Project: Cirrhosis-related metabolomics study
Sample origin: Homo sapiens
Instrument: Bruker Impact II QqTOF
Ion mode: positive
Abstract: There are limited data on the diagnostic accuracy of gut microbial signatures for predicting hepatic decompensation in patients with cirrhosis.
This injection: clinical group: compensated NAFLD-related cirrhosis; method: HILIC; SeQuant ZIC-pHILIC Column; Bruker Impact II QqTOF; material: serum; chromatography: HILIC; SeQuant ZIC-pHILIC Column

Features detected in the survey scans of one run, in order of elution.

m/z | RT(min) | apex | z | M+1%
419.256 | 6.00 | 1.9e3 | - | -
610.356 | 6.00 | 8.3e2 | - | -
625.369 | 6.00 | 6.0e2 | - | -
496.480 | 6.00 | 5.9e2 | - | -
73.065 | 6.05 | 2.6e3 | - | -
615.374 | 6.05 | 1.5e3 | - | -
554.393 | 6.05 | 1.1e3 | 1 | 58
904.566 | 6.05 | 1.1e3 | - | -
418.244 | 6.05 | 1.1e3 | - | -
460.257 | 6.05 | 9.5e2 | - | -
585.340 | 6.05 | 8.1e2 | - | -
699.446 | 6.05 | 7.3e2 | - | -
301.119 | 6.05 | 4.6e2 | - | -
453.281 | 6.10 | 2.2e3 | - | -
391.225 | 6.10 | 8.7e2 | - | -
847.513 | 6.10 | 5.1e2 | - | -
429.281 | 6.14 | 2.5e3 | - | -
496.173 | 6.14 | 1.0e3 | 3 | 72
132.065 | 6.14 | 1.0e3 | - | -
103.112 | 6.14 | 9.4e2 | - | -
357.178 | 6.14 | 6.3e2 | - | -
549.374 | 6.14 | 6.2e2 | - | -
727.440 | 6.14 | 5.6e2 | - | -
114.055 | 6.19 | 2.1e3 | - | -
337.274 | 6.19 | 1.0e3 | - | -
685.426 | 6.19 | 7.3e2 | - | -
982.616 | 6.19 | 6.2e2 | - | -
810.510 | 6.19 | 6.1e2 | - | -
412.211 | 6.19 | 5.6e2 | - | -
439.283 | 6.24 | 1.2e3 | - | -
409.236 | 6.24 | 1.1e3 | - | -
426.262 | 6.24 | 1.1e3 | - | -
761.586 | 6.24 | 7.2e2 | - | -
215.125 | 6.24 | 6.3e2 | - | -
413.261 | 6.24 | 5.6e2 | - | -
438.270 | 6.29 | 1.2e3 | - | -
959.613 | 6.29 | 9.9e2 | - | -
477.281 | 6.29 | 9.5e2 | - | -
729.596 | 6.29 | 5.3e2 | - | -
175.095 | 6.29 | 4.8e2 | - | -
459.251 | 6.34 | 2.5e3 | - | -
304.129 | 6.34 | 1.9e3 | - | -
439.280 | 6.34 | 8.9e2 | - | -
580.241 | 6.34 | 8.2e2 | - | -
602.350 | 6.34 | 6.4e2 | - | -
583.333 | 6.34 | 4.3e2 | - | -
151.059 | 6.38 | 2.4e3 | - | -
441.240 | 6.38 | 7.1e2 | - | -
197.116 | 6.38 | 6.0e2 | - | -
845.496 | 6.43 | 6.9e2 | 1 | 67
410.234 | 6.43 | 6.8e2 | - | -
215.128 | 6.43 | 6.3e2 | - | -
116.070 | 6.43 | 5.2e2 | - | -
162.075 | 6.48 | 1.4e3 | - | -
642.377 | 6.48 | 9.2e2 | - | -
964.641 | 6.48 | 5.4e2 | - | -
787.421 | 6.48 | 4.9e2 | - | -
483.253 | 6.48 | 4.8e2 | - | -
982.605 | 6.48 | 4.8e2 | - | -
508.337 | 6.53 | 1.1e3 | - | -
516.828 | 6.53 | 9.9e2 | 2 | 82
632.366 | 6.53 | 8.7e2 | - | -
500.279 | 6.53 | 8.5e2 | - | -
314.278 | 6.53 | 6.8e2 | - | -
194.116 | 6.53 | 6.7e2 | - | -
624.336 | 6.53 | 6.1e2 | - | -
430.286 | 6.53 | 5.9e2 | - | -
509.820 | 6.58 | 9.6e2 | - | -
783.572 | 6.58 | 8.0e2 | - | -
521.297 | 6.58 | 6.6e2 | - | -
233.138 | 6.58 | 5.2e2 | - | -
788.429 | 6.58 | 5.0e2 | - | -
240.102 | 6.63 | 2.3e3 | - | -
144.064 | 6.63 | 2.1e3 | - | -
141.065 | 6.63 | 9.5e2 | - | -
312.131 | 6.63 | 9.3e2 | - | -
538.389 | 6.63 | 8.6e2 | - | -
691.350 | 6.63 | 8.3e2 | - | -
433.234 | 6.63 | 7.8e2 | - | -
586.359 | 6.63 | 6.8e2 | - | -
257.113 | 6.67 | 1.5e3 | - | -
158.081 | 6.67 | 8.1e2 | - | -
787.605 | 6.67 | 7.3e2 | - | -
648.394 | 6.67 | 7.0e2 | - | -
420.259 | 6.67 | 7.0e2 | - | -
649.402 | 6.67 | 5.2e2 | - | -
572.361 | 6.72 | 1.5e3 | 2 | 64
661.398 | 6.72 | 1.5e3 | - | -
461.266 | 6.72 | 1.0e3 | - | -
571.354 | 6.72 | 8.5e2 | 2 | 56
492.143 | 6.72 | 8.3e2 | - | -
657.353 | 6.72 | 6.4e2 | - | -
821.494 | 6.72 | 5.3e2 | - | -
440.287 | 6.72 | 5.1e2 | - | -
961.631 | 6.72 | 3.8e2 | - | -
565.355 | 6.74 | 1.1e3 | 2 | 74
626.888 | 6.74 | 4.6e2 | - | -
627.895 | 6.77 | 1.1e3 | 2 | 102
228.195 | 6.77 | 9.2e2 | - | -
977.692 | 6.77 | 5.9e2 | - | -
585.354 | 6.77 | 5.3e2 | - | -
144.981 | 6.77 | 4.7e2 | - | -
660.393 | 6.80 | 2.0e3 | - | -
659.376 | 6.80 | 1.6e3 | - | -
760.578 | 6.84 | 1.2e3 | - | -
620.885 | 6.84 | 9.2e2 | 2 | 64
691.940 | 6.84 | 8.0e2 | - | -
512.331 | 6.84 | 7.4e2 | - | -
683.436 | 6.84 | 6.4e2 | 2 | 86
168.066 | 6.84 | 5.7e2 | - | -
743.438 | 6.84 | 5.4e2 | - | -
690.933 | 6.84 | 4.4e2 | - | -
163.041 | 6.89 | 1.5e3 | - | -
538.150 | 6.89 | 1.2e3 | - | -
296.116 | 6.89 | 1.1e3 | - | -
132.101 | 6.89 | 7.9e2 | - | -
650.403 | 6.89 | 7.3e2 | - | -
162.056 | 6.89 | 6.5e2 | - | -
156.064 | 6.89 | 5.4e2 | - | -
707.433 | 6.89 | 4.9e2 | - | -
982.607 | 6.89 | 4.6e2 | - | -
114.054 | 6.94 | 1.3e3 | - | -
193.087 | 6.94 | 1.3e3 | - | -
128.070 | 6.94 | 1.1e3 | - | -
116.070 | 6.94 | 9.6e2 | - | -
548.370 | 6.94 | 7.8e2 | - | -
747.478 | 6.94 | 7.6e2 | - | -
629.404 | 6.94 | 6.5e2 | - | -
539.323 | 6.94 | 6.2e2 | - | -
641.892 | 6.94 | 5.5e2 | - | -
114.066 | 6.99 | 2.3e3 | - | -
511.394 | 6.99 | 1.1e3 | - | -
394.199 | 6.99 | 5.1e2 | - | -
245.076 | 7.03 | 2.2e3 | - | -
594.361 | 7.03 | 7.9e2 | - | -
144.100 | 7.07 | 7.2e2 | - | -
686.386 | 7.11 | 1.5e3 | - | -
458.203 | 7.11 | 5.5e2 | - | -
483.252 | 7.11 | 4.9e2 | - | -
707.425 | 7.11 | 4.8e2 | - | -
519.284 | 7.15 | 1.8e3 | 1 | 34
115.050 | 7.15 | 1.7e3 | - | -
499.314 | 7.15 | 1.3e3 | - | -
247.092 | 7.15 | 1.1e3 | - | -
521.298 | 7.16 | 7.0e2 | - | -
684.369 | 7.18 | 7.6e2 | - | -
380.254 | 7.18 | 5.9e2 | - | -
78.066 | 7.22 | 8.2e2 | - | -
137.026 | 7.27 | 1.5e3 | - | -
188.070 | 7.27 | 1.5e3 | - | -
469.269 | 7.27 | 9.9e2 | - | -
119.016 | 7.27 | 7.4e2 | - | -
524.310 | 7.27 | 5.1e2 | - | -
199.082 | 7.28 | 1.9e3 | - | -
181.071 | 7.28 | 1.6e3 | - | -
154.016 | 7.28 | 1.3e3 | - | -
246.206 | 7.38 | 1.8e3 | - | -
79.075 | 7.38 | 6.0e2 | - | -
931.587 | 7.42 | 7.9e2 | - | -
707.428 | 7.42 | 6.2e2 | - | -
506.360 | 7.42 | 4.6e2 | - | -
454.294 | 7.47 | 2.5e3 | 1 | 34
500.278 | 7.47 | 6.3e2 | - | -
650.392 | 7.47 | 5.0e2 | - | -
731.606 | 7.47 | 4.8e2 | - | -
476.279 | 7.51 | 1.7e3 | 1 | 33
518.323 | 7.51 | 1.4e3 | - | -
777.695 | 7.51 | 8.8e2 | - | -
541.298 | 7.51 | 7.5e2 | - | -
147.065 | 7.56 | 1.3e3 | - | -
864.413 | 7.56 | 5.8e2 | - | -
131.117 | 7.56 | 5.3e2 | - | -
142.086 | 7.58 | 1.8e3 | - | -
676.550 | 7.58 | 1.1e3 | - | -
198.112 | 7.58 | 9.8e2 | - | -
123.010 | 7.58 | 6.8e2 | - | -
426.263 | 7.58 | 5.9e2 | - | -
296.117 | 7.58 | 4.6e2 | - | -
845.498 | 7.58 | 4.5e2 | - | -
258.108 | 7.63 | 1.9e3 | - | -
455.294 | 7.63 | 9.0e2 | - | -
380.254 | 7.63 | 5.9e2 | - | -
944.596 | 7.63 | 4.9e2 | - | -
795.512 | 7.63 | 4.5e2 | - | -
540.293 | 7.68 | 2.3e3 | - | -
114.066 | 7.68 | 2.3e3 | - | -
148.042 | 7.68 | 1.3e3 | - | -
190.081 | 7.68 | 1.1e3 | - | -
564.293 | 7.68 | 8.7e2 | - | -
753.448 | 7.68 | 8.5e2 | - | -
761.583 | 7.68 | 8.1e2 | - | -
418.244 | 7.68 | 6.9e2 | - | -
568.335 | 7.68 | 5.2e2 | - | -
785.584 | 7.68 | 5.1e2 | - | -
395.247 | 7.68 | 4.8e2 | - | -
245.136 | 7.73 | 1.0e3 | - | -
183.051 | 7.73 | 6.9e2 | - | -
104.071 | 7.73 | 6.8e2 | - | -
689.554 | 7.73 | 5.3e2 | - | -
139.049 | 7.73 | 5.1e2 | - | -
